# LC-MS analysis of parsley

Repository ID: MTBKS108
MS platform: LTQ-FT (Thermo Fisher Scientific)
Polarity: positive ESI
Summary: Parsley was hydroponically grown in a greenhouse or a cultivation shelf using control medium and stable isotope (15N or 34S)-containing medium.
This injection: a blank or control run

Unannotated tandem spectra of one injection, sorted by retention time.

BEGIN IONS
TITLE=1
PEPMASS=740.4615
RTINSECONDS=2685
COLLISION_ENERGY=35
221.163 2
265.093 2
353.116 3
426.990 2
529.148 4
704.231 11
723.281 100
END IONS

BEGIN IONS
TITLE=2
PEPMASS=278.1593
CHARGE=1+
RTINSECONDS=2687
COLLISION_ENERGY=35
97.117 7
179.144 6
203.968 18
215.006 24
219.175 7
232.158 21
235.894 54
260.173 100
261.224 11
269.266 17
END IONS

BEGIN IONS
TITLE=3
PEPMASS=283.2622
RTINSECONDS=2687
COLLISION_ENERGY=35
95.045 16
109.000 11
123.041 10
135.017 14
149.086 12
163.108 10
177.212 7
191.067 8
247.122 41
265.247 100
END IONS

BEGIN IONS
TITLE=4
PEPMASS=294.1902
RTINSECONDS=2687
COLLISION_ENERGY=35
101.090 4
172.995 3
221.770 2
230.977 7
248.993 100
276.131 12
END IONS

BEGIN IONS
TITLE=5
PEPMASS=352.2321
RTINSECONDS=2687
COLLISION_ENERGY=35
123.084 8
124.982 12
131.119 43
278.057 11
289.273 11
305.910 8
310.805 23
334.211 100
335.139 28
336.670 10
END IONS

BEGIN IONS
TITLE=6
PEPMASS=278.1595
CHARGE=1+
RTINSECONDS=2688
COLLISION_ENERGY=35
169.073 20
201.043 16
204.099 27
214.895 19
232.191 17
236.229 85
236.934 34
242.769 100
260.278 61
261.095 26
END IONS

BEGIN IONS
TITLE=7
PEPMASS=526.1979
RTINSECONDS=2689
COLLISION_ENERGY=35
251.063 40
278.985 42
319.211 50
397.990 27
430.162 32
480.165 90
489.755 50
507.912 90
508.869 100
END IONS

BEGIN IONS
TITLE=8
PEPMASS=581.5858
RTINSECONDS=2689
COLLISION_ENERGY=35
206.153 62
464.427 59
467.151 28
519.494 34
523.275 64
544.733 68
545.664 58
552.221 34
563.269 100
END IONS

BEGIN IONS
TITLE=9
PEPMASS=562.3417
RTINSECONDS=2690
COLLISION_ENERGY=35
456.865 3
544.010 3
545.224 100
END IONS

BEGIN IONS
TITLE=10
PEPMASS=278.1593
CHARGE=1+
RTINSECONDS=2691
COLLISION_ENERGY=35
204.231 29
233.090 15
235.077 23
236.148 62
236.846 23
242.238 68
242.965 100
249.893 12
260.028 90
260.945 14
END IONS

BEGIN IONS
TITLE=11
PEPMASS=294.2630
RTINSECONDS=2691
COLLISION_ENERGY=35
100.937 3
123.109 4
173.148 3
230.887 15
234.963 2
249.049 100
252.898 6
259.229 3
276.185 8
276.998 5
END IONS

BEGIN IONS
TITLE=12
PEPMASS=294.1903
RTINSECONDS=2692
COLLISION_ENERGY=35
101.041 2
123.022 4
230.196 4
231.025 10
248.997 100
252.890 3
276.079 10
277.215 3
END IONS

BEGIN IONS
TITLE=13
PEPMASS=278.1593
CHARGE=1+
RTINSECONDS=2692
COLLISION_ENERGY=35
111.107 4
148.959 52
167.040 9
204.924 100
221.208 4
233.243 8
237.178 5
243.186 15
251.087 4
261.166 20
END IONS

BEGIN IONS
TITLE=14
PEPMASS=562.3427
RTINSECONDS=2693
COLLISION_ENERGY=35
464.215 2
523.329 2
545.132 100
END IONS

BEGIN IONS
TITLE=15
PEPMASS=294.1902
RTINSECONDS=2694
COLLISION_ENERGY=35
100.942 3
181.099 5
230.936 6
249.099 100
252.907 4
276.013 7
END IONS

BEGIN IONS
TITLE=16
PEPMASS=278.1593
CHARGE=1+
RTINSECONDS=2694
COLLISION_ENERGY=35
149.049 38
166.981 8
201.139 7
204.250 25
204.852 100
221.154 18
232.910 8
234.928 5
243.307 7
261.153 19
END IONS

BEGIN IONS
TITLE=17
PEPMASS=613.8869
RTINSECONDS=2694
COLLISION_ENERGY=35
270.004 61
356.274 69
364.932 100
513.682 54
525.947 46
553.295 49
571.418 41
572.815 76
585.324 85
595.633 99
END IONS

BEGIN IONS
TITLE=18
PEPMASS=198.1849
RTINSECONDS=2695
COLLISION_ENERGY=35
69.054 53
80.971 43
82.986 100
92.969 46
94.894 47
97.043 94
107.049 56
111.030 40
113.998 29
121.042 57
END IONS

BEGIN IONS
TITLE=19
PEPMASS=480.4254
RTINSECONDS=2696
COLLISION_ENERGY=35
165.129 100
235.269 42
285.219 55
354.183 58
368.856 23
372.745 34
374.138 37
377.789 25
445.226 27
461.709 69
END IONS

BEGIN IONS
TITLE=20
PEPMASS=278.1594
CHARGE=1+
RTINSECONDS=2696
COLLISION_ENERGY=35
149.009 34
201.218 5
203.206 4
204.204 11
204.911 100
206.983 4
221.179 5
233.023 5
237.256 3
261.104 26
END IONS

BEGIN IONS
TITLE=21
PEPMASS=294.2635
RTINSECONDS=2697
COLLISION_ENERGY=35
101.016 3
123.069 2
180.987 2
230.775 14
249.118 100
253.015 2
276.120 12
276.990 2
END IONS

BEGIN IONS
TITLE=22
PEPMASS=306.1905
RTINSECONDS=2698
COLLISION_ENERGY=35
124.893 16
143.028 15
165.071 13
243.217 54
260.210 17
261.153 10
264.865 24
271.083 12
288.217 100
289.004 61
END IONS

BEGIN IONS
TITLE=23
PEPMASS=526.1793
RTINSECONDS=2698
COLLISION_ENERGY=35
426.435 32
441.234 34
480.992 33
484.971 62
488.779 100
491.366 29
500.029 54
507.619 71
508.297 93
517.401 97
END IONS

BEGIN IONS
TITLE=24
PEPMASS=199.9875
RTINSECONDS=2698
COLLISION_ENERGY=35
158.924 100
182.081 3
END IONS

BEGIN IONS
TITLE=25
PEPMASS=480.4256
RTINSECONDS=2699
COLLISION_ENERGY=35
153.195 31
353.978 20
363.067 27
392.981 29
416.867 23
438.898 35
443.944 23
447.378 25
462.059 100
463.424 46
END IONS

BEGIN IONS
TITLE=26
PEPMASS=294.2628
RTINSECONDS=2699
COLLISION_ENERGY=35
101.015 2
123.050 4
230.938 8
249.075 100
276.091 10
277.089 4
END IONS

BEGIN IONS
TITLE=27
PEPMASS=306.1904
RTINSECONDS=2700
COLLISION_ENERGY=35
115.101 17
125.096 45
143.158 23
169.177 18
232.088 13
243.146 60
263.966 29
264.936 32
288.150 82
288.976 100
END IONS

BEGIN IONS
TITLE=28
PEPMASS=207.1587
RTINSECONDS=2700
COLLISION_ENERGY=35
88.983 19
118.955 2
132.968 52
145.036 32
150.954 100
166.048 3
189.146 10
END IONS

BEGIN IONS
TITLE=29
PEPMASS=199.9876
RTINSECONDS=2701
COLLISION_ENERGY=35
84.040 2
98.036 3
158.834 100
181.199 2
182.032 3
END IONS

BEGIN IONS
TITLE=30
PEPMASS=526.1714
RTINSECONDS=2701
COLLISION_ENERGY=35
316.941 48
328.045 29
427.257 28
466.035 32
473.476 65
482.473 100
489.828 37
503.235 26
508.827 49
509.460 45
END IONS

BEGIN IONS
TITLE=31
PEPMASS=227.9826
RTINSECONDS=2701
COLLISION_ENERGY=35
169.092 3
172.154 2
183.114 2
186.848 100
191.088 5
192.141 3
209.102 8
209.990 14
END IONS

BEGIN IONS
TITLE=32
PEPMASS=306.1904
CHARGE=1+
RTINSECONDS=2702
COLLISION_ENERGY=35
115.038 21
125.047 20
142.975 17
242.846 76
260.084 41
261.084 19
265.093 22
270.884 15
288.178 85
289.019 100
END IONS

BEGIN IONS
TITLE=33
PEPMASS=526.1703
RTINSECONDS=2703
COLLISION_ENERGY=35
194.234 23
374.920 25
382.137 48
414.013 34
451.332 38
453.398 35
472.659 33
484.938 60
490.322 40
507.975 100
END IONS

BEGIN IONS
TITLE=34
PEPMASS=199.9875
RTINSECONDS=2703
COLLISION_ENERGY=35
68.966 2
83.067 2
97.983 2
110.882 4
158.922 100
181.069 2
181.976 3
END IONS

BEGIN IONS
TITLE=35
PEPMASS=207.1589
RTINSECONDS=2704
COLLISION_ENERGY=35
88.955 22
118.968 3
133.058 48
145.059 32
151.102 100
161.013 2
165.992 2
189.122 7
END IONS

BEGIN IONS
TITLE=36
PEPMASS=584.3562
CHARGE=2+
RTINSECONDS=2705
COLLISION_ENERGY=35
479.000 2
523.009 5
525.165 2
532.004 3
545.099 3
566.683 13
567.360 100
913.400 3
974.351 3
END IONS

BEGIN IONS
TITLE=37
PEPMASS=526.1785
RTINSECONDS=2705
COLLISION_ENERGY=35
156.875 19
347.311 50
389.472 36
449.340 77
482.095 100
483.354 71
495.302 65
497.257 43
508.534 91
517.442 32
END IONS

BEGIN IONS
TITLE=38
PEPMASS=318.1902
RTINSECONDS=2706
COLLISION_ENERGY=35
199.034 10
254.964 46
262.071 13
272.210 16
272.922 47
276.911 27
282.286 23
283.138 27
300.234 100
301.157 61
END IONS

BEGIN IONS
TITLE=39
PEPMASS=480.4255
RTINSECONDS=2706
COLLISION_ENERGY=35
141.139 21
159.170 16
309.018 14
315.028 20
345.349 18
357.298 40
405.651 17
435.014 32
444.498 42
462.031 100
END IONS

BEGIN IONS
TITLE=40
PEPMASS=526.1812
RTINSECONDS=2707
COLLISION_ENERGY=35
183.002 36
301.196 47
414.142 30
456.112 64
463.173 47
466.900 67
479.946 66
493.578 100
507.704 49
510.810 34
END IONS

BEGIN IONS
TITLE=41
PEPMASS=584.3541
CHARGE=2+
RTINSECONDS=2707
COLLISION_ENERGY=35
566.179 3
567.256 100
END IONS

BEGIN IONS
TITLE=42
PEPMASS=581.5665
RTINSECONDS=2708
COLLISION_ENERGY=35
270.144 23
321.211 19
521.644 59
535.937 26
538.132 26
545.014 98
563.248 73
564.267 100
END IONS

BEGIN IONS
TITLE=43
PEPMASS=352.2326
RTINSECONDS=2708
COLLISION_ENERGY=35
138.979 9
231.097 9
273.305 9
288.031 10
288.820 22
289.691 8
306.341 14
334.250 100
335.289 9
337.087 11
END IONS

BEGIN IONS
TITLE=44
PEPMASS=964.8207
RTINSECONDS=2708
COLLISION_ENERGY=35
924.253 100
928.376 9
943.314 33
END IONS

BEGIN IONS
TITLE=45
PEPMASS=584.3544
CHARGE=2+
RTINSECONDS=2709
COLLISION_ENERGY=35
372.741 3
434.724 2
500.768 3
522.651 5
543.141 2
553.931 4
566.152 2
567.321 100
780.217 2
END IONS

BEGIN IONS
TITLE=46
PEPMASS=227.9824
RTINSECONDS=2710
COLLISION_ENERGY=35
94.921 2
168.972 3
170.019 3
186.888 100
193.126 3
209.017 9
210.164 8
END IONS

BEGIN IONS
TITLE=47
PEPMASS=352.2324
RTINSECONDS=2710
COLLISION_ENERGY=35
111.115 11
130.988 17
148.937 12
163.193 12
288.911 75
292.185 13
295.247 10
311.013 22
323.906 13
334.205 100
END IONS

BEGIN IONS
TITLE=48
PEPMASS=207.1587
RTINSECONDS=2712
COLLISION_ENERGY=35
89.024 16
107.063 3
119.108 2
122.984 3
132.984 50
145.029 35
151.033 100
179.130 2
189.137 8
END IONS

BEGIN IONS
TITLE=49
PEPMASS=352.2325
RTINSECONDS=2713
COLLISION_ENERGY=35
112.984 28
123.118 18
195.101 12
211.975 10
261.144 12
267.983 11
289.192 16
310.938 16
334.085 100
335.410 22
END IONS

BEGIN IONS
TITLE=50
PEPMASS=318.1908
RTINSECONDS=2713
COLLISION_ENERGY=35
236.968 22
240.802 17
255.050 56
271.966 18
273.133 31
276.870 33
283.042 71
294.836 18
300.083 100
301.046 93
END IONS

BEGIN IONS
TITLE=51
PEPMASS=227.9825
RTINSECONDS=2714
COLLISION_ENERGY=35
169.034 3
182.081 3
186.877 100
191.098 3
209.099 5
210.110 5
210.835 2
END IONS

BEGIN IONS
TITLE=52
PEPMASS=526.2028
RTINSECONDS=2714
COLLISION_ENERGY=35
241.262 36
301.212 39
308.185 60
338.209 38
379.902 54
397.100 39
479.924 100
481.556 30
482.225 52
508.034 79
END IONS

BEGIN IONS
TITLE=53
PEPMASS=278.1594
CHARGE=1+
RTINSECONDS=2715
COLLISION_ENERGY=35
98.992 11
114.981 9
204.255 14
214.940 20
231.861 7
235.185 16
236.165 50
236.997 24
260.079 100
261.187 20
END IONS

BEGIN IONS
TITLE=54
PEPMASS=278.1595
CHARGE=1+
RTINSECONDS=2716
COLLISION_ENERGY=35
95.009 20
149.001 100
166.955 22
187.156 11
201.064 25
222.961 11
233.246 21
243.295 37
261.121 94
263.144 14
END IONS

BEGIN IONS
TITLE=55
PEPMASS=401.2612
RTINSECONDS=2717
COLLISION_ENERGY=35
370.680 2
382.957 5
384.199 37
385.169 3
392.753 100
END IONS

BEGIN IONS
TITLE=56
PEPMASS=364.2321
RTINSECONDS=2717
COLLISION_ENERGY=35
109.047 24
115.024 34
123.053 55
168.963 53
251.046 56
301.096 47
319.324 34
328.924 23
346.138 100
347.261 41
END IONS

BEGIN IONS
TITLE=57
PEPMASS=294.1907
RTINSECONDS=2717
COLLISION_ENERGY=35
101.033 3
123.086 3
173.086 2
180.944 3
230.777 9
249.057 100
252.717 3
275.974 14
276.916 3
END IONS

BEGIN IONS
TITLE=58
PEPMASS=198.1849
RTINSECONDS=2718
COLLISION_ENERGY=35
68.961 47
81.012 52
82.897 89
92.985 54
94.971 50
97.003 100
99.972 35
107.044 72
113.980 33
121.070 64
END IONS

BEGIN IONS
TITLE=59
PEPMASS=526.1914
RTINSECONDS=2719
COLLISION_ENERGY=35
223.127 29
226.114 26
389.209 56
397.652 37
455.782 34
463.040 20
466.871 46
479.943 53
484.868 70
494.394 100
END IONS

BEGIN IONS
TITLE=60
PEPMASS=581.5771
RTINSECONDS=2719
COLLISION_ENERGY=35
343.084 59
406.942 40
422.283 38
441.459 61
450.492 52
468.222 56
505.734 75
537.288 53
563.215 100
563.910 46
END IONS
